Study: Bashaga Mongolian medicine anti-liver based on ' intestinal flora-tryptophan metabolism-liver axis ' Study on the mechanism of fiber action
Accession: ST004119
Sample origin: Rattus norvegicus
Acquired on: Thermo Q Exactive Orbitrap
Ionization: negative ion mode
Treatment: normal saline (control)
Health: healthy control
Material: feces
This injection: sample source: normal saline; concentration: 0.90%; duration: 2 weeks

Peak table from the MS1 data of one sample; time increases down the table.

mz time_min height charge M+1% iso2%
300.0487 1.34 7.9e4 - - -
164.9264 1.34 4.5e4 - - -
210.9913 1.37 4.4e5 - - -
341.8946 1.37 4.2e5 - - -
408.0003 1.37 3.4e5 - - -
199.0275 1.37 3.3e5 - - -
152.9948 1.37 3.2e5 - - -
178.0712 1.37 3.2e5 - - -
237.0184 1.37 3.1e5 - - -
248.9707 1.37 3.1e5 - - -
195.0075 1.37 2.2e5 - - -
238.9865 1.37 1.9e5 - - -
244.1665 1.37 1.6e5 - - -
260.0887 1.37 1.4e5 - - -
330.1307 1.37 1.3e5 - - -
412.0308 1.37 1.3e5 - - -
315.9801 1.37 1.2e5 - - -
223.0456 1.37 1.2e5 - - -
229.0021 1.37 1.2e5 - - -
253.0136 1.37 1.1e5 - - -
195.9915 1.37 1.1e5 - - -
182.0451 1.37 9.8e4 - - -
296.9246 1.37 9.3e4 - - -
189.0875 1.37 9.1e4 - - -
294.0289 1.37 9.0e4 - - -
110.9745 1.37 8.8e4 - - -
136.9087 1.37 8.2e4 - - -
309.8872 1.41 4.5e5 - - -
138.9695 1.41 4.4e5 - - -
153.8676 1.41 4.3e5 - - -
135.8936 1.41 4.1e5 - - -
155.8646 1.41 4.0e5 - - -
237.9334 1.41 3.7e5 - - -
114.9329 1.41 3.6e5 - - -
169.0167 1.41 3.4e5 - - -
140.9852 1.41 3.3e5 - - -
242.0515 1.41 2.6e5 - - -
286.9538 1.41 2.5e5 - - -
201.9200 1.41 2.4e5 - - -
285.0286 1.41 2.1e5 - - -
160.0606 1.41 2.0e5 - - -
255.0181 1.41 2.0e5 - - -
246.1093 1.41 2.0e5 - - -
171.9456 1.41 1.9e5 - - -
277.9729 1.41 1.7e5 - - -
457.1203 1.41 1.6e5 - - -
170.0450 1.41 1.6e5 - - -
132.8990 1.41 1.6e5 - - -
303.9527 1.41 1.4e5 - - -
323.9785 1.41 1.2e5 - - -
152.0013 1.41 1.1e5 - - -
221.0233 1.41 1.1e5 - - -
137.8907 1.41 9.5e4 - - -
583.1277 1.41 9.4e4 - - -
278.0881 1.41 6.8e4 - - -
481.1237 1.44 4.4e5 - - -
517.1411 1.44 3.2e5 - - -
247.9624 1.44 3.1e5 - - -
222.0073 1.44 2.6e5 - - -
283.0614 1.44 2.2e5 - - -
650.2149 1.44 2.1e5 - - -
132.8667 1.44 2.0e5 - - -
264.0725 1.44 1.8e5 - - -
455.1019 1.44 1.8e5 - - -
431.0050 1.44 1.7e5 - - -
115.0389 1.44 1.7e5 - - -
173.0559 1.44 1.6e5 - - -
134.8638 1.44 1.6e5 - - -
125.0232 1.44 1.5e5 - - -
382.9211 1.44 1.3e5 - - -
250.9980 1.44 1.2e5 - - -
372.1412 1.44 1.2e5 - - -
206.9964 1.44 1.2e5 - - -
112.9844 1.44 9.0e4 - - -
407.0962 1.44 8.1e4 - - -
190.0714 1.44 8.0e4 - - -
238.0025 1.44 7.3e4 - - -
417.1251 1.48 3.1e5 - - -
152.9853 1.48 3.0e5 - - -
159.0766 1.48 2.0e5 - - -
323.0988 1.48 1.9e5 - - -
544.0733 1.48 1.4e5 - - -
415.1096 1.48 1.2e5 - - -
142.0499 1.48 9.5e4 - - -
427.0182 1.48 8.9e4 - - -
440.0260 1.51 4.5e5 - - -
247.0935 1.51 3.6e5 - - -
220.0394 1.51 3.5e5 - - -
486.0320 1.51 3.5e5 - - -
601.1285 1.51 3.4e5 1 26 -
589.1623 1.51 3.3e5 - - -
223.0819 1.51 3.0e5 - - -
164.9854 1.51 2.9e5 - - -
425.1303 1.51 2.8e5 - - -
285.0222 1.51 2.7e5 - - -
301.1042 1.51 2.6e5 - - -
327.0936 1.51 2.6e5 - - -
299.0984 1.51 2.5e5 - - -
262.0569 1.51 2.5e5 - - -
189.0622 1.51 2.5e5 - - -
646.0686 1.51 2.4e5 - - -
383.1197 1.51 2.4e5 - - -
541.1354 1.51 2.3e5 1 24 -
443.1406 1.51 2.3e5 - - -
253.0024 1.51 2.2e5 - - -
211.0277 1.51 2.2e5 - - -
459.1358 1.51 2.2e5 - - -
489.1465 1.51 2.2e5 - - -
224.0230 1.51 2.2e5 - - -
428.1408 1.51 2.0e5 - - -
267.0722 1.51 1.9e5 - - -
146.0561 1.51 1.9e5 - - -
167.0011 1.51 1.9e5 - - -
234.0616 1.51 1.9e5 - - -
473.1513 1.51 1.8e5 - - -
284.0447 1.51 1.8e5 - - -
196.0722 1.51 1.8e5 - - -
191.0554 1.51 1.8e5 - - -
155.0452 1.51 1.6e5 - - -
318.1306 1.51 1.5e5 - - -
267.0182 1.51 1.5e5 - - -
129.0182 1.51 1.5e5 - - -
251.0771 1.51 1.4e5 - - -
315.0769 1.51 1.4e5 - - -
343.9951 1.51 1.3e5 - - -
254.0340 1.51 1.3e5 - - -
193.0169 1.51 1.3e5 - - -
494.1289 1.51 1.3e5 - - -
204.0507 1.51 1.3e5 - - -
379.1360 1.51 1.3e5 - - -
318.9995 1.51 1.3e5 - - -
339.0938 1.51 1.2e5 - - -
174.0399 1.51 1.2e5 - - -
681.2096 1.51 1.2e5 - - -
105.0180 1.51 1.2e5 - - -
305.1356 1.51 1.2e5 - - -
239.0228 1.51 1.1e5 - - -
236.0773 1.51 1.1e5 - - -
411.0240 1.51 1.1e5 - - -
362.9897 1.51 1.0e5 - - -
299.1362 1.51 1.0e5 - - -
275.0888 1.51 1.0e5 - - -
345.0499 1.51 1.0e5 - - -
454.0052 1.51 1.0e5 - - -
203.0128 1.51 9.9e4 - - -
245.0774 1.51 9.6e4 - - -
429.1248 1.51 9.5e4 - - -
268.0499 1.51 9.4e4 - - -
320.0081 1.51 9.2e4 - - -
603.0868 1.51 9.2e4 - - -
398.1307 1.51 9.1e4 - - -
216.0985 1.51 8.8e4 - - -
333.1307 1.51 8.6e4 - - -
227.1146 1.51 8.3e4 - - -
290.0452 1.51 8.2e4 - - -
272.0890 1.51 8.1e4 - - -
325.0787 1.51 8.0e4 - - -
280.0133 1.51 7.7e4 - - -
159.0289 1.51 7.6e4 - - -
329.0547 1.51 7.4e4 - - -
262.0934 1.51 7.4e4 - - -
721.2027 1.51 7.1e4 - - -
556.0735 1.51 6.8e4 - - -
103.0388 1.51 6.6e4 - - -
297.1205 1.51 6.5e4 - - -
264.0184 1.51 6.5e4 - - -
291.9890 1.51 5.8e4 - - -
134.0462 1.51 4.8e4 - - -
238.1294 1.55 4.6e5 - - -
182.0564 1.55 4.1e5 - - -
445.1316 1.55 3.8e5 1 15 67
711.2201 1.55 3.3e5 1 33 -
173.0923 1.55 3.2e5 - - -
187.1081 1.55 3.0e5 - - -
200.0671 1.55 2.9e5 - - -
282.0290 1.55 2.6e5 - - -
253.0929 1.55 2.5e5 - - -
219.0506 1.55 2.5e5 - - -
483.1355 1.55 2.3e5 - - -
244.0938 1.55 2.3e5 - - -
741.2308 1.55 2.1e5 - - -
471.1360 1.55 2.1e5 - - -
264.1454 1.55 1.8e5 - - -
462.1734 1.55 1.8e5 - - -
174.0763 1.55 1.7e5 - - -
152.0109 1.55 1.7e5 - - -
231.0983 1.55 1.7e5 - - -
236.0232 1.55 1.6e5 - - -
336.9868 1.55 1.6e5 - - -
483.0997 1.55 1.5e5 - - -
337.0784 1.55 1.4e5 - - -
827.2669 1.55 1.4e5 - - -
138.0662 1.55 1.3e5 - - -
344.0835 1.55 1.3e5 - - -
485.1519 1.55 1.3e5 - - -
232.0395 1.55 1.3e5 - - -
117.0181 1.55 1.2e5 - - -
283.1036 1.55 1.2e5 - - -
319.1147 1.55 1.1e5 - - -
188.0921 1.55 9.8e4 - - -
